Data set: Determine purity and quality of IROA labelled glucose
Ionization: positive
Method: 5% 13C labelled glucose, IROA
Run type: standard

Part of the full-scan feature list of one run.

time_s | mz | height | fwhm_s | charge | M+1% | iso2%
272 | 156.552 | 1.5e5 | 17 | - | - | -
272 | 151.064 | 1.4e5 | 3 | - | - | -
272 | 162.051 | 1.4e5 | 17 | - | - | -
272 | 112.112 | 1.3e5 | 4 | - | - | -
273 | 111.522 | 1.5e5 | 2 | - | - | -
273 | 105.070 | 1.4e5 | 6 | - | - | -
274 | 236.222 | 1.3e5 | 4 | - | - | -
274 | 253.143 | 1.3e5 | 7 | - | - | -
275 | 217.159 | 1.6e5 | 14 | - | - | -
275 | 111.541 | 1.5e5 | 16 | - | - | -
275 | 185.983 | 1.3e5 | 8 | - | - | -
275 | 133.054 | 1.4e5 | 15 | - | - | -
276 | 110.522 | 4.3e5 | 5 | - | - | -
276 | 113.024 | 1.4e5 | 6 | - | - | -
276 | 129.979 | 1.4e5 | 2 | - | - | -
276 | 99.056 | 1.3e5 | 9 | - | - | -
276 | 100.510 | 5.3e5 | 143 | - | - | -
276 | 112.076 | 1.5e5 | 10 | - | - | -
277 | 88.024 | 5.2e5 | 1 | - | - | -
277 | 178.123 | 3.7e5 | 34 | - | - | -
277 | 142.962 | 1.4e5 | 8 | - | - | -
277 | 123.035 | 2.1e5 | 30 | - | - | -
278 | 151.064 | 2.3e5 | 21 | - | - | -
278 | 169.159 | 1.8e5 | 8 | - | - | -
278 | 114.965 | 1.6e5 | 23 | - | - | -
278 | 176.073 | 1.4e5 | 16 | - | - | -
278 | 221.074 | 1.3e5 | 10 | - | - | -
278 | 88.024 | 5.2e5 | 1 | - | - | -
278 | 203.107 | 1.6e5 | 44 | - | - | -
278 | 162.051 | 1.4e5 | 5 | - | - | -
278 | 133.086 | 1.5e5 | 17 | - | - | -
279 | 218.139 | 1.3e5 | 3 | - | - | -
279 | 146.980 | 1.3e5 | 4 | - | - | -
279 | 88.024 | 6.1e5 | 12 | - | - | -
279 | 111.522 | 1.8e5 | 3 | - | - | -
279 | 136.074 | 1.4e5 | 5 | - | - | -
279 | 113.017 | 1.4e5 | 5 | - | - | -
279 | 83.536 | 1.3e5 | 2 | - | - | -
280 | 99.014 | 4.5e5 | 7 | - | - | -
280 | 236.222 | 1.4e5 | 6 | - | - | -
